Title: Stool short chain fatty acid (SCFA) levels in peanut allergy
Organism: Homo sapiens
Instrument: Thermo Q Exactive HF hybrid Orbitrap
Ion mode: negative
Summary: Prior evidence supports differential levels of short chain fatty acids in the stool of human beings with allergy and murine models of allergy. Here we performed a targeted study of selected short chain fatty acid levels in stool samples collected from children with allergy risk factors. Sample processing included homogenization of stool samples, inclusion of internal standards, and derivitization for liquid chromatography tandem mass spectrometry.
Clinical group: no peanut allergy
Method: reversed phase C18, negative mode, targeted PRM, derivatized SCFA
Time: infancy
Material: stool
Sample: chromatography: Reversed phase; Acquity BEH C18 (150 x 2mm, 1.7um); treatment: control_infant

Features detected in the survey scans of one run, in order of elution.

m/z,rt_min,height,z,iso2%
322.1060,6.79,3.4e4,-,-
273.0743,6.79,3.4e4,-,-
178.0251,6.79,3.3e4,-,-
344.1114,6.79,3.3e4,-,-
338.1375,6.79,3.3e4,-,-
306.1211,6.79,3.2e4,-,-
357.1432,6.79,3.2e4,-,-
230.0783,6.79,3.2e4,-,-
249.0631,6.79,3.1e4,-,-
255.0736,6.79,3.1e4,-,-
241.0499,6.79,3.1e4,-,-
367.1274,6.79,3.1e4,-,-
318.1321,6.79,3.0e4,-,-
205.1090,6.79,3.0e4,-,-
277.0944,6.79,3.0e4,-,-
341.1119,6.79,3.0e4,-,-
352.1277,6.79,2.9e4,-,-
227.0573,6.79,2.8e4,-,-
303.0850,6.79,2.8e4,-,-
322.1164,6.79,2.8e4,-,-
198.0415,6.79,2.8e4,-,-
218.0568,6.79,2.7e4,-,-
335.1377,6.79,2.7e4,-,-
332.1115,6.79,2.7e4,-,-
292.0955,6.79,2.6e4,-,-
278.1260,6.79,2.5e4,-,-
281.0795,6.79,2.5e4,-,-
358.1273,6.79,3.3e4,-,-
343.1274,6.79,3.1e4,-,-
279.0848,6.79,3.0e4,-,-
255.1101,6.79,2.9e4,-,-
241.0730,6.79,2.8e4,-,-
174.0496,6.79,2.7e4,-,-
282.0846,6.79,2.7e4,-,-
215.0338,6.79,2.6e4,-,-
202.1093,6.79,3.0e4,-,-
233.0870,6.79,2.9e4,-,-
492.1813,6.81,3.0e4,-,-
180.9228,6.81,2.4e4,-,-
152.9245,6.81,2.1e4,-,-
254.0685,6.81,3.0e4,-,-
336.1218,6.81,2.9e4,-,-
217.1092,6.81,2.8e4,-,-
211.0467,6.81,2.7e4,-,-
189.0605,6.81,2.5e4,-,-
354.1323,6.81,2.4e4,-,-
151.0140,6.81,2.2e4,-,-
199.0832,6.83,2.7e4,-,-
189.9309,6.84,3.0e4,-,-
208.9340,6.84,2.7e4,-,-
170.9435,6.84,2.3e4,-,-
232.1202,6.84,2.6e4,-,-
235.9443,6.84,2.2e4,-,-
202.0830,6.84,2.1e4,-,-
175.0506,6.85,2.5e4,-,-
317.1368,6.85,2.3e4,-,-
203.8685,6.85,2.3e4,-,-
283.1314,6.85,2.1e4,-,-
243.0642,6.85,2.1e4,-,-
365.8839,6.85,2.0e4,-,-
316.9479,6.85,2.1e4,-,-
174.0246,6.86,2.2e4,-,-
170.0716,6.86,3.0e4,-,-
371.9011,6.86,2.5e4,-,-
290.1009,6.88,2.9e4,-,-
284.1154,6.88,2.1e4,-,-
311.1011,6.88,2.5e4,-,-
369.1431,6.88,2.3e4,-,-
263.1043,6.88,2.3e4,-,-
202.0828,6.88,2.3e4,-,-
240.0738,6.89,3.6e4,-,-
241.0498,6.89,3.5e4,-,-
245.1043,6.89,3.5e4,-,-
353.1482,6.89,3.2e4,-,-
300.1104,6.89,3.2e4,-,-
277.0944,6.89,3.1e4,-,-
336.1219,6.89,3.1e4,-,-
341.1118,6.89,3.1e4,-,-
150.0299,6.89,3.0e4,-,-
249.0632,6.89,2.8e4,-,-
253.1207,6.89,2.8e4,-,-
322.1165,6.89,2.8e4,-,-
167.0355,6.89,2.8e4,-,-
182.0928,6.89,2.7e4,-,-
215.0771,6.89,2.5e4,-,-
335.1377,6.89,2.5e4,-,-
185.0675,6.89,2.4e4,-,-
154.0401,6.89,2.4e4,-,-
152.0014,6.89,2.3e4,-,-
352.1277,6.89,2.2e4,-,-
215.0338,6.89,2.7e4,-,-
299.1008,6.89,2.5e4,-,-
256.1204,6.89,2.4e4,-,-
228.0624,6.90,2.4e4,-,-
167.0202,6.90,2.1e4,-,-
178.0503,6.91,2.6e4,-,-
225.7955,6.91,2.5e4,-,-
352.8538,6.91,2.0e4,-,-
199.8045,6.92,3.6e4,-,-
178.9483,6.92,3.0e4,-,-
180.9228,6.92,3.0e4,-,-
310.1164,6.92,3.2e4,-,-
254.1159,6.92,3.2e4,-,-
307.1062,6.92,3.2e4,-,-
230.0783,6.92,3.1e4,-,-
333.1319,6.92,3.0e4,-,-
290.1260,6.92,2.9e4,-,-
318.1320,6.92,2.8e4,-,-
150.0300,6.92,2.7e4,-,-
216.0775,6.92,2.6e4,-,-
309.1108,6.92,2.6e4,-,-
177.0663,6.92,2.1e4,-,-
163.0253,6.93,4.0e4,-,-
251.0899,6.93,3.8e4,-,-
188.0673,6.93,3.6e4,-,-
231.0630,6.93,3.3e4,-,-
336.1327,6.93,2.9e4,-,-
282.0845,6.93,2.7e4,-,-
211.0469,6.93,2.6e4,-,-
308.1001,6.93,2.6e4,-,-
317.1369,6.93,2.5e4,-,-
311.1011,6.93,2.5e4,-,-
357.1432,6.93,2.4e4,-,-
238.9316,6.93,2.3e4,-,-
272.1268,6.93,2.2e4,-,-
152.9245,6.93,2.2e4,-,-
304.9139,6.93,2.2e4,-,-
316.9479,6.93,2.1e4,-,-
227.8941,6.93,3.2e4,-,-
278.1259,6.93,2.9e4,-,-
358.1273,6.93,2.6e4,-,-
213.0535,6.93,2.1e4,-,-
170.0716,6.94,2.6e4,-,-
238.0581,6.94,2.5e4,-,-
199.0833,6.94,2.5e4,-,-
249.0632,6.94,2.4e4,-,-
189.0605,6.94,2.3e4,-,-
246.9420,6.97,2.5e4,-,-
151.0140,6.97,2.3e4,-,-
203.8685,6.97,2.3e4,-,-
214.1096,6.97,2.3e4,-,-
180.9574,6.97,2.0e4,-,-
188.9325,6.97,2.5e4,-,-
180.9228,6.97,2.4e4,-,-
198.9358,6.97,2.4e4,-,-
196.8846,6.97,2.4e4,-,-
322.1163,6.98,2.6e4,-,-
212.9789,6.98,2.1e4,-,-
195.9766,6.99,2.9e4,-,-
353.1482,7.00,2.9e4,-,-
174.0494,7.00,3.4e4,-,-
343.1273,7.00,3.4e4,-,-
311.1264,7.00,3.3e4,-,-
317.1368,7.00,3.2e4,-,-
241.0729,7.00,3.1e4,-,-
185.0674,7.00,3.1e4,-,-
227.0572,7.00,3.0e4,-,-
354.1323,7.00,2.9e4,-,-
329.1006,7.00,2.8e4,-,-
358.1273,7.00,2.8e4,-,-
156.0769,7.01,3.4e4,-,-
199.0831,7.01,3.1e4,-,-
296.1001,7.01,2.8e4,-,-
230.0784,7.01,2.8e4,-,-
180.0883,7.01,2.7e4,-,-
233.0870,7.01,2.6e4,-,-
233.1154,7.01,2.5e4,-,-
369.1431,7.01,2.4e4,-,-
300.1103,7.01,2.4e4,-,-
263.1047,7.01,2.4e4,-,-
371.9012,7.01,3.1e4,-,-
367.1275,7.01,2.9e4,-,-
249.0742,7.01,2.8e4,-,-
299.9192,7.02,3.7e4,-,-
276.0740,7.02,3.3e4,-,-
215.0764,7.02,3.2e4,-,-
216.0773,7.02,2.9e4,-,-
311.1013,7.02,2.6e4,-,-
186.9288,7.03,2.2e4,-,-
182.0928,7.04,3.3e4,-,-
346.1271,7.04,3.3e4,-,-
290.1260,7.04,3.1e4,-,-
284.1153,7.04,2.5e4,-,-
426.0145,7.04,4.4e4,-,-
311.0813,7.04,4.1e4,-,-
199.0388,7.04,3.3e4,-,-
156.0308,7.05,3.8e4,-,-
307.1062,7.05,3.6e4,-,-
226.1096,7.05,3.4e4,-,-
297.1365,7.05,3.3e4,-,-
191.0762,7.05,3.2e4,-,-
279.0848,7.05,3.1e4,-,-
185.0576,7.05,2.5e4,-,-
179.9356,7.05,2.4e4,-,-
205.9373,7.05,3.8e4,-,-
232.9146,7.05,3.7e4,-,-
208.9342,7.05,3.0e4,-,-
315.0296,7.06,4.1e4,-,-
232.9317,7.06,2.4e4,-,-
427.2158,7.06,3.6e4,-,-
259.1097,7.06,3.3e4,-,-
180.9228,7.07,4.4e4,-,-
199.8044,7.07,3.7e4,-,-
327.0847,7.07,3.7e4,-,-
311.0718,7.07,3.4e4,-,-
154.9178,7.07,3.2e4,-,-
313.0292,7.07,3.5e4,-,-
304.9141,7.07,3.1e4,-,-
180.9574,7.07,3.0e4,-,-
282.0996,7.08,5.0e4,-,-
163.0253,7.08,4.0e4,-,-
311.1012,7.08,3.2e4,-,-
320.1266,7.08,3.1e4,-,-
283.1314,7.08,3.0e4,-,-
255.1100,7.08,2.9e4,-,-
180.0883,7.08,2.8e4,-,-
233.0871,7.08,2.8e4,-,-
253.1207,7.08,2.7e4,-,-
195.9684,7.08,2.3e4,-,-
225.0547,7.08,3.7e4,-,-
161.0559,7.08,3.2e4,-,-
205.1091,7.09,4.2e4,-,-
184.0357,7.09,3.3e4,-,-
276.0739,7.09,3.0e4,-,-
210.0629,7.09,2.5e4,-,-
318.1320,7.09,2.8e4,-,-
352.9954,7.10,3.5e4,-,-
216.0773,7.10,3.2e4,-,-
218.3209,7.10,2.7e4,-,-
223.7290,7.10,2.7e4,-,-
241.8824,7.10,2.5e4,-,-
174.0301,7.10,5.0e4,-,-
277.0094,7.10,3.9e4,-,-
306.1211,7.10,3.7e4,-,-
241.0730,7.10,3.2e4,-,-
299.9191,7.10,3.0e4,-,-
154.0401,7.10,2.5e4,-,-
272.1267,7.10,2.4e4,-,-
172.0720,7.10,3.7e4,-,-
235.0737,7.10,3.3e4,-,-
343.1274,7.10,3.0e4,-,-
310.1164,7.10,2.6e4,-,-
170.9435,7.10,2.6e4,-,-
269.0896,7.11,3.8e4,-,-
254.0684,7.11,3.7e4,-,-
284.1154,7.11,3.7e4,-,-
174.0495,7.11,3.5e4,-,-
259.0838,7.11,3.5e4,-,-
159.0555,7.11,3.4e4,-,-
322.1060,7.11,3.4e4,-,-
308.1003,7.11,3.3e4,-,-
346.1270,7.11,3.1e4,-,-
277.0945,7.11,3.1e4,-,-
299.1009,7.11,3.0e4,-,-
326.1010,7.11,2.9e4,-,-
311.1265,7.11,2.9e4,-,-
363.1326,7.11,2.8e4,-,-
263.1046,7.11,2.8e4,-,-
310.1424,7.11,2.7e4,-,-
273.0744,7.11,2.7e4,-,-
317.1368,7.11,2.5e4,-,-
233.1154,7.11,2.5e4,-,-
271.0686,7.11,3.6e4,-,-
251.1149,7.11,2.9e4,-,-
316.9480,7.11,2.6e4,-,-
354.1323,7.11,2.4e4,-,-
244.9853,7.12,2.9e4,-,-
182.0928,7.13,3.0e4,-,-
240.9108,7.13,2.8e4,-,-
198.9359,7.13,2.3e4,-,-
199.0833,7.16,2.9e4,-,-
249.0631,7.16,2.6e4,-,-
199.0388,7.16,2.5e4,-,-
210.0628,7.16,2.4e4,-,-
334.1271,7.16,2.4e4,-,-
266.0795,7.16,2.3e4,-,-
240.0739,7.16,3.5e4,-,-
296.1001,7.16,3.0e4,-,-
353.1483,7.16,2.9e4,-,-
167.0355,7.16,2.8e4,-,-
326.1010,7.16,2.6e4,-,-
195.9766,7.16,3.3e4,-,-
179.9356,7.17,2.6e4,-,-
213.0545,7.17,2.8e4,-,-
159.0556,7.17,2.4e4,-,-
178.0503,7.18,2.4e4,-,-
320.1267,7.18,2.3e4,-,-
362.8756,7.18,1.8e4,-,-
290.1009,7.18,3.0e4,-,-
180.9228,7.18,2.6e4,-,-
291.0849,7.18,2.6e4,-,-
272.1267,7.18,2.4e4,-,-
199.0835,7.19,3.3e4,-,-
202.1094,7.19,2.7e4,-,-
184.0357,7.19,2.7e4,-,-
299.1010,7.19,2.4e4,-,-
225.0549,7.19,2.1e4,-,-
241.8824,7.19,2.6e4,-,-
311.1011,7.20,3.1e4,-,-
278.1259,7.20,3.0e4,-,-
336.1327,7.20,2.6e4,-,-
284.1153,7.20,2.5e4,-,-
209.0578,7.20,2.3e4,-,-
195.8103,7.21,4.9e4,-,-
212.9826,7.21,3.3e4,-,-
182.0928,7.21,2.7e4,-,-
311.1376,7.21,2.3e4,-,-
442.1486,7.22,2.7e4,-,-
308.1002,7.23,4.0e4,-,-
156.0769,7.23,3.3e4,-,-
253.1207,7.23,2.9e4,-,-
170.0352,7.23,2.5e4,-,-
241.0499,7.23,2.7e4,-,-
340.1165,7.24,4.5e4,-,-
282.0998,7.24,3.9e4,-,-
326.1010,7.24,3.8e4,-,-
232.1202,7.24,3.6e4,-,-
277.0945,7.24,3.4e4,-,-
354.1323,7.24,3.4e4,-,-
344.1114,7.24,3.3e4,-,-
175.0506,7.24,3.3e4,-,-
231.0631,7.24,3.2e4,-,-
175.0982,7.24,3.2e4,-,-
318.1321,7.24,3.2e4,-,-
358.1272,7.24,3.1e4,-,-
241.1206,7.24,3.1e4,-,-
177.0663,7.24,3.1e4,-,-
249.0631,7.24,3.0e4,-,-
172.0719,7.24,2.9e4,-,-
353.1483,7.24,2.8e4,-,-
230.0783,7.24,2.7e4,-,-
310.1165,7.24,2.6e4,-,-
281.0895,7.24,2.5e4,-,-
180.0884,7.24,2.4e4,-,-
365.1481,7.24,2.3e4,-,-
291.0849,7.25,2.5e4,-,-
273.0743,7.25,2.9e4,-,-
357.1432,7.25,2.5e4,-,-
233.1154,7.25,2.4e4,-,-
284.1154,7.25,2.4e4,-,-
227.8941,7.27,3.1e4,-,-
154.9178,7.27,2.6e4,-,-
179.9356,7.27,2.4e4,-,-
236.9263,7.27,2.0e4,-,-
209.0578,7.27,3.7e4,-,-
367.1275,7.27,3.1e4,-,-
205.0920,7.27,3.1e4,-,-
216.0775,7.27,2.9e4,-,-
305.1269,7.27,2.9e4,-,-
293.1269,7.27,2.9e4,-,-
299.1010,7.27,2.9e4,-,-
324.1326,7.27,2.5e4,-,-
225.0548,7.27,2.4e4,-,-
180.9574,7.28,2.6e4,-,-
263.1050,7.28,2.6e4,-,-
246.9420,7.28,2.4e4,-,-
208.9341,7.28,1.9e4,-,-
152.9245,7.28,2.8e4,-,-
184.0357,7.28,2.7e4,-,-
161.0559,7.29,3.5e4,-,-
187.0064,7.29,3.1e4,-,-
199.0388,7.29,2.8e4,-,-
195.0599,7.29,2.8e4,-,-
371.9011,7.29,2.4e4,-,-
188.9325,7.29,2.2e4,-,-
256.1204,7.31,3.1e4,-,-
163.0253,7.31,4.0e4,-,-
358.1272,7.31,3.9e4,-,-
254.0685,7.31,3.6e4,-,-
281.0894,7.31,3.6e4,-,-
272.1267,7.31,3.1e4,-,-
154.0401,7.31,3.0e4,-,-
333.1221,7.31,3.0e4,-,-
191.0761,7.31,2.8e4,-,-
251.0686,7.31,2.8e4,-,-
193.0362,7.31,2.6e4,-,-
299.9192,7.31,2.5e4,-,-
303.0849,7.31,2.5e4,-,-
258.0635,7.31,2.4e4,-,-
367.1275,7.31,2.8e4,-,-
311.1012,7.31,2.6e4,-,-
199.0834,7.31,2.6e4,-,-
188.0673,7.32,2.9e4,-,-
341.1119,7.32,2.6e4,-,-
324.1325,7.32,2.5e4,-,-
344.1114,7.32,3.4e4,-,-
336.1328,7.32,3.3e4,-,-
251.1150,7.32,3.2e4,-,-
189.0605,7.32,2.9e4,-,-
310.1424,7.32,2.8e4,-,-
284.1154,7.32,2.6e4,-,-
366.1434,7.32,2.4e4,-,-
167.0202,7.33,3.0e4,-,-
174.0246,7.33,2.4e4,-,-
231.0630,7.35,3.7e4,-,-
236.1151,7.35,3.6e4,-,-
281.0795,7.35,3.5e4,-,-
296.1001,7.35,3.0e4,-,-
363.1328,7.35,2.6e4,-,-
259.0011,7.35,2.5e4,-,-
